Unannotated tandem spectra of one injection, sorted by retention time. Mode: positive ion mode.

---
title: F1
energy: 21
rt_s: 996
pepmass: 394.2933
mz_values: [209.117, 195.123, 84.902, 153.958, 161.092]
intensity_values: [100.0, 43.8, 43.2, 39.3, 36.9]

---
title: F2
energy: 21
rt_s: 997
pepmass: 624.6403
mz_values: [88.112, 513.255, 616.512, 88.109, 489.223, 222.088, 371.672, 179.052, 471.089, 135.917, 84.977, 89.116]
intensity_values: [100.0, 72.9, 25.5, 24.0, 21.9, 20.9, 20.0, 19.0, 18.9, 18.6, 17.8, 16.9]

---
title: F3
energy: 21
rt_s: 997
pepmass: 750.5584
mz_values: [88.112, 750.558]
intensity_values: [100.0, 51.1]

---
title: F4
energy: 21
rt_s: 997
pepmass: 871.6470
mz_values: [209.201, 467.085, 547.022, 871.656, 145.925, 631.564, 161.085, 244.935, 305.208]
intensity_values: [100.0, 11.3, 11.3, 10.7, 10.1, 10.0, 10.0, 9.7, 9.4]

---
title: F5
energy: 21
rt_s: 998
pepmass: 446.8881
mz_values: [174.938, 149.023, 67.976, 290.344]
intensity_values: [100.0, 53.2, 47.1, 46.2]

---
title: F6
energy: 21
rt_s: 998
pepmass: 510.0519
mz_values: [203.085, 442.226, 401.367, 173.171]
intensity_values: [100.0, 19.0, 16.9, 15.3]

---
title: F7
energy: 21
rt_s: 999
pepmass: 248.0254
mz_values: [248.025, 174.973]
intensity_values: [100.0, 16.5]

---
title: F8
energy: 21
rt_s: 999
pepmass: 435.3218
mz_values: [435.325, 351.737, 284.871, 66.881, 94.997]
intensity_values: [100.0, 26.5, 25.7, 23.6, 23.3]

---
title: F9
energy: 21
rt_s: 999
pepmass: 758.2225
mz_values: [758.221, 299.061, 281.051, 415.036, 359.029, 429.089, 503.106, 355.071, 221.084, 341.018, 344.978, 149.045, 88.112, 182.838]
intensity_values: [100.0, 27.5, 17.9, 15.0, 14.8, 13.8, 12.4, 11.1, 7.3, 6.6, 4.6, 4.1, 4.0, 3.0]

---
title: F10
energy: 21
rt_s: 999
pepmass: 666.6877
mz_values: [102.128, 666.688, 565.564, 624.757, 232.766, 473.143, 87.998, 334.046, 563.415, 328.095, 505.010, 292.981, 610.401, 111.914]
intensity_values: [100.0, 18.0, 16.6, 5.7, 5.5, 5.2, 5.1, 5.0, 4.8, 4.8, 4.7, 4.7, 4.7, 4.5]

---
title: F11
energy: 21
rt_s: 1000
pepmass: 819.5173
mz_values: [156.175, 763.282, 207.967, 156.138, 788.250, 612.426, 314.295, 342.765, 528.163, 353.132, 318.317, 190.895, 263.285]
intensity_values: [100.0, 63.0, 62.9, 56.4, 56.2, 55.5, 55.3, 50.8, 49.5, 47.9, 47.9, 47.0, 43.4]

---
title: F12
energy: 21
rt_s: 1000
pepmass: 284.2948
mz_values: [284.295, 284.055]
intensity_values: [100.0, 1.6]

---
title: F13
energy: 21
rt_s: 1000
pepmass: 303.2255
mz_values: [102.128, 88.112, 101.977, 62.989]
intensity_values: [100.0, 9.5, 6.2, 6.1]

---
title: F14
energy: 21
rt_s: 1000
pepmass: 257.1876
mz_values: [257.188, 195.013, 88.076, 196.006, 58.963, 149.036, 119.054, 209.893]
intensity_values: [100.0, 4.2, 1.3, 1.3, 1.0, 1.0, 1.0, 0.8]

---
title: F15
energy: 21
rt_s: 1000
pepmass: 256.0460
mz_values: [256.046, 194.009, 125.107, 88.076]
intensity_values: [100.0, 53.9, 10.5, 7.1]

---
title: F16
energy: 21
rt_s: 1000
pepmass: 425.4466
mz_values: [400.143, 158.965, 84.915, 185.954, 56.038, 253.073, 91.878]
intensity_values: [100.0, 95.8, 94.3, 92.1, 89.4, 87.9, 79.0]

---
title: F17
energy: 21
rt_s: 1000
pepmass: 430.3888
mz_values: [158.964, 430.388, 64.977, 60.081, 98.984, 360.028, 85.926, 158.109, 87.074, 97.019, 95.979, 342.020, 93.079, 327.965]
intensity_values: [100.0, 13.7, 9.9, 9.7, 7.8, 7.0, 5.2, 5.0, 5.0, 4.8, 4.6, 4.6, 4.5, 4.5]

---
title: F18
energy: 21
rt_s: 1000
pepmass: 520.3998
mz_values: [102.127, 68.916, 58.978, 433.845, 468.200]
intensity_values: [100.0, 99.9, 97.4, 95.1, 93.3]

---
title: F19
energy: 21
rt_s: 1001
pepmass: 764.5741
mz_values: [102.128, 764.574]
intensity_values: [100.0, 41.0]

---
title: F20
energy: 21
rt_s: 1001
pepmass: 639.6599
mz_values: [102.128, 538.538, 639.660, 103.131, 566.569, 76.108, 89.983, 208.263, 98.123]
intensity_values: [100.0, 18.0, 16.6, 14.9, 13.1, 12.2, 11.2, 10.6, 10.2]

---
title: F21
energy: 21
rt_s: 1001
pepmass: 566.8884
mz_values: [158.964, 283.283, 311.314, 310.310, 328.340, 299.306, 282.279, 327.338, 64.977, 281.297, 446.468, 77.021, 156.164, 70.101]
intensity_values: [100.0, 77.2, 76.3, 69.2, 66.6, 65.6, 56.9, 52.4, 39.0, 36.1, 31.8, 27.8, 27.3, 27.1]

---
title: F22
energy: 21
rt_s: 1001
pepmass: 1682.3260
mz_values: [202.090, 376.909, 196.203, 290.301, 1520.543, 167.170, 221.109, 309.402, 627.948]
intensity_values: [100.0, 73.3, 64.6, 61.0, 59.4, 59.0, 56.4, 52.8, 51.5]

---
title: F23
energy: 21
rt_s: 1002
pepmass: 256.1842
mz_values: [256.184, 194.009, 174.106, 125.107]
intensity_values: [100.0, 4.4, 0.5, 0.5]

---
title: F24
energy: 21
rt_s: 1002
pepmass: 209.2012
mz_values: [209.201, 149.023, 167.034]
intensity_values: [100.0, 4.0, 0.7]

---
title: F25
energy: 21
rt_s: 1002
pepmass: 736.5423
mz_values: [736.543, 607.391, 663.455, 551.327, 291.317, 328.311, 113.076, 133.940]
intensity_values: [100.0, 15.2, 11.4, 9.8, 2.9, 2.9, 2.7, 2.4]

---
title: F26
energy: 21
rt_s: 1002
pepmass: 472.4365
mz_values: [102.128, 436.266, 133.985, 205.027, 465.342, 210.172, 437.331, 86.976, 62.887]
intensity_values: [100.0, 28.4, 26.5, 25.9, 24.5, 24.4, 24.3, 23.5, 22.8]

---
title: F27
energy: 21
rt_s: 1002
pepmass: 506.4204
mz_values: [116.107, 88.112, 90.965, 273.015, 96.045]
intensity_values: [100.0, 79.4, 60.3, 55.4, 49.5]

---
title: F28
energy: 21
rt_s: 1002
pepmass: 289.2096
mz_values: [88.112, 278.038, 190.954, 247.760, 104.856, 165.926]
intensity_values: [100.0, 13.1, 12.6, 12.4, 12.1, 10.5]

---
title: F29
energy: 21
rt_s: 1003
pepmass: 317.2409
mz_values: [102.128, 202.090, 290.269, 118.947, 191.818, 55.995, 186.055, 69.971, 246.942]
intensity_values: [100.0, 12.8, 7.6, 7.4, 7.4, 7.2, 7.1, 7.0, 6.4]

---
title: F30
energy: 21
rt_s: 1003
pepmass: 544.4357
mz_values: [227.083, 97.877, 384.772, 68.061]
intensity_values: [100.0, 96.6, 79.6, 78.8]

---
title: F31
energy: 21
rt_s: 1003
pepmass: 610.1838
mz_values: [610.185, 355.070, 221.084, 299.061, 239.095, 537.534, 503.177, 247.916, 170.998, 330.678, 103.948, 128.951]
intensity_values: [100.0, 84.9, 14.2, 14.2, 14.0, 13.5, 9.5, 8.9, 8.5, 8.3, 8.3, 7.2]

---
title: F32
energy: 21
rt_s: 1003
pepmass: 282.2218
mz_values: [282.222, 242.034, 77.966, 99.933, 178.961]
intensity_values: [100.0, 4.4, 4.1, 3.8, 3.3]

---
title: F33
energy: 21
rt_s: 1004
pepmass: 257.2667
mz_values: [257.267, 195.013, 196.005, 125.108, 73.919, 99.035]
intensity_values: [100.0, 2.8, 1.2, 1.1, 0.9, 0.8]

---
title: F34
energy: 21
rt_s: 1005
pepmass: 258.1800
mz_values: [258.179, 196.005, 196.775, 221.230, 63.993]
intensity_values: [100.0, 7.1, 3.6, 3.3, 3.2]

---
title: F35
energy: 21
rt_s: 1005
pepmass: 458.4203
mz_values: [150.892, 57.062, 54.929, 192.206, 261.308, 179.783]
intensity_values: [100.0, 98.7, 96.5, 94.6, 91.8, 89.7]

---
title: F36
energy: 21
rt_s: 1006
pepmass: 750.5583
mz_values: [88.112, 750.558]
intensity_values: [100.0, 54.9]

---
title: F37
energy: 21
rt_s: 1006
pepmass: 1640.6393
mz_values: [1472.184, 195.169, 293.759, 898.168, 242.377, 281.172, 155.491, 166.922, 839.120]
intensity_values: [100.0, 79.8, 75.4, 73.2, 70.9, 70.2, 70.2, 69.8, 68.8]

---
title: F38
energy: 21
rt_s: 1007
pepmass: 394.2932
mz_values: [209.117, 394.297, 151.028, 150.027, 71.085, 92.932, 81.051, 85.945, 91.102]
intensity_values: [100.0, 91.3, 67.7, 60.5, 52.4, 48.2, 47.9, 46.5, 46.1]

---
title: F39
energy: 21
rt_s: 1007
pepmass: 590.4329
mz_values: [102.128, 590.430, 202.090, 193.040]
intensity_values: [100.0, 26.0, 19.4, 16.8]

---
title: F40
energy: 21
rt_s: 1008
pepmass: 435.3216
mz_values: [435.324, 204.849, 67.239, 54.820, 67.163, 81.582, 69.010]
intensity_values: [100.0, 28.0, 24.6, 23.0, 23.0, 22.4, 22.1]

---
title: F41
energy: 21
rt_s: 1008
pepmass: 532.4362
mz_values: [142.123, 405.771, 268.248, 305.806, 187.927, 260.772, 175.831]
intensity_values: [100.0, 25.4, 21.0, 20.7, 20.1, 19.3, 17.7]

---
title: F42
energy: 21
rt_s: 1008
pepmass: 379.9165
mz_values: [107.967, 163.258, 368.196, 167.167, 60.636, 78.223, 102.606, 142.490]
intensity_values: [100.0, 29.2, 28.9, 28.6, 26.5, 26.2, 26.0, 25.6]

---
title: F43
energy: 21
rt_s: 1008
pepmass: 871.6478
mz_values: [209.201, 93.040, 210.206, 324.847, 690.015, 192.913]
intensity_values: [100.0, 10.9, 10.2, 9.9, 9.5, 8.8]

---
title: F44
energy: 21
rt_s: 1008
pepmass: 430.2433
mz_values: [158.964, 430.243, 60.081, 98.984, 64.978, 311.294, 360.028, 294.284, 159.057, 113.076]
intensity_values: [100.0, 74.3, 15.0, 12.4, 12.2, 8.2, 7.7, 6.8, 5.4, 5.2]

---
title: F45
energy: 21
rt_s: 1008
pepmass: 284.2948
mz_values: [284.295, 284.056]
intensity_values: [100.0, 1.3]

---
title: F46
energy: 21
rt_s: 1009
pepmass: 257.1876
mz_values: [257.188, 195.013, 196.005, 194.010, 68.012]
intensity_values: [100.0, 2.0, 1.6, 1.0, 0.9]

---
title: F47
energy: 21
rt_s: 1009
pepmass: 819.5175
mz_values: [156.175, 135.104, 442.494, 519.221, 276.001, 231.279]
intensity_values: [100.0, 45.6, 42.3, 41.4, 38.0, 37.2]

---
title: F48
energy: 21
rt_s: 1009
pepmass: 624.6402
mz_values: [88.112, 513.255, 569.318, 566.570, 407.156, 225.771, 414.972, 323.392, 85.013, 138.879, 212.266]
intensity_values: [100.0, 42.8, 27.4, 23.9, 19.0, 18.6, 15.3, 14.8, 14.6, 14.2, 13.5]

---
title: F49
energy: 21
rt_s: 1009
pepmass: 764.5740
mz_values: [102.128, 764.574]
intensity_values: [100.0, 34.1]

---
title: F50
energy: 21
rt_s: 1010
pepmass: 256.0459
mz_values: [256.046, 194.009, 125.107, 157.079]
intensity_values: [100.0, 64.4, 11.0, 7.8]

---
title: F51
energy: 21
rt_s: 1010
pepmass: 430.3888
mz_values: [158.964, 64.977, 60.081, 430.389, 311.293, 375.872, 317.289, 331.745]
intensity_values: [100.0, 13.3, 12.3, 10.6, 5.5, 5.0, 4.6, 4.3]

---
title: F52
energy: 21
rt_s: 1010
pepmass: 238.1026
mz_values: [102.128, 131.086, 132.089, 149.933, 109.107, 95.889, 83.935]
intensity_values: [100.0, 95.0, 81.8, 39.4, 38.5, 36.3, 34.5]

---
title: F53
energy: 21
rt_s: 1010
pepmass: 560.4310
mz_values: [170.154, 158.964, 518.452, 350.240, 440.196, 162.067, 171.913, 68.011]
intensity_values: [100.0, 71.1, 64.1, 54.2, 52.1, 51.6, 50.0, 45.1]

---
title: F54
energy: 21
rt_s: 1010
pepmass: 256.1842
mz_values: [256.184, 194.009, 125.107]
intensity_values: [100.0, 5.0, 0.5]

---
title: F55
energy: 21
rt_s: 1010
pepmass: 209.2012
mz_values: [209.201, 149.023, 167.034]
intensity_values: [100.0, 4.1, 0.6]

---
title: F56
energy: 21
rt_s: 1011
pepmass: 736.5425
mz_values: [736.542, 607.391, 663.454, 551.327, 495.266, 395.262, 176.954, 126.931, 83.014, 359.975, 322.922, 125.922]
intensity_values: [100.0, 19.1, 14.5, 9.6, 7.2, 3.3, 3.3, 3.3, 3.2, 3.2, 3.0, 2.8]

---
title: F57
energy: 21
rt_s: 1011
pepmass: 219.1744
mz_values: [219.174, 203.085, 140.932, 202.984, 75.970, 81.046, 98.001]
intensity_values: [100.0, 10.5, 2.3, 2.3, 2.1, 2.1, 2.0]

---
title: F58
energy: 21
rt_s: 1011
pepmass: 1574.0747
mz_values: [1189.463, 671.775, 488.092, 398.890, 708.690, 158.922, 521.395]
intensity_values: [100.0, 93.0, 82.9, 77.6, 75.4, 74.3, 73.1]

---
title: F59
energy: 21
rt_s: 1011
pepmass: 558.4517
mz_values: [369.299, 237.015, 355.839, 397.331, 234.218, 185.035, 79.110, 168.175, 512.691, 59.920]
intensity_values: [100.0, 70.9, 68.3, 67.5, 66.5, 66.4, 64.4, 64.4, 61.9, 59.9]

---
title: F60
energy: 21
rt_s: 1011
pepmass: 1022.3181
mz_values: [210.986, 501.310, 177.989, 991.428, 407.409, 411.167, 962.521, 988.773]
intensity_values: [100.0, 93.1, 83.3, 77.3, 75.1, 70.8, 69.7, 69.5]

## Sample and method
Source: Homo sapiens; human cytomegalovirus
Acquired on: Thermo Orbitrap Exploris 240
Sample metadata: treatment: HCMV infection with phosphonoacetic acid; method: positive mode, reversed phase C18; dose: 100 ug/mL; time: 72 hours post infection; strain: primary human foreskin fibroblasts (HFF); material: cultured primary fibroblast cells
Title: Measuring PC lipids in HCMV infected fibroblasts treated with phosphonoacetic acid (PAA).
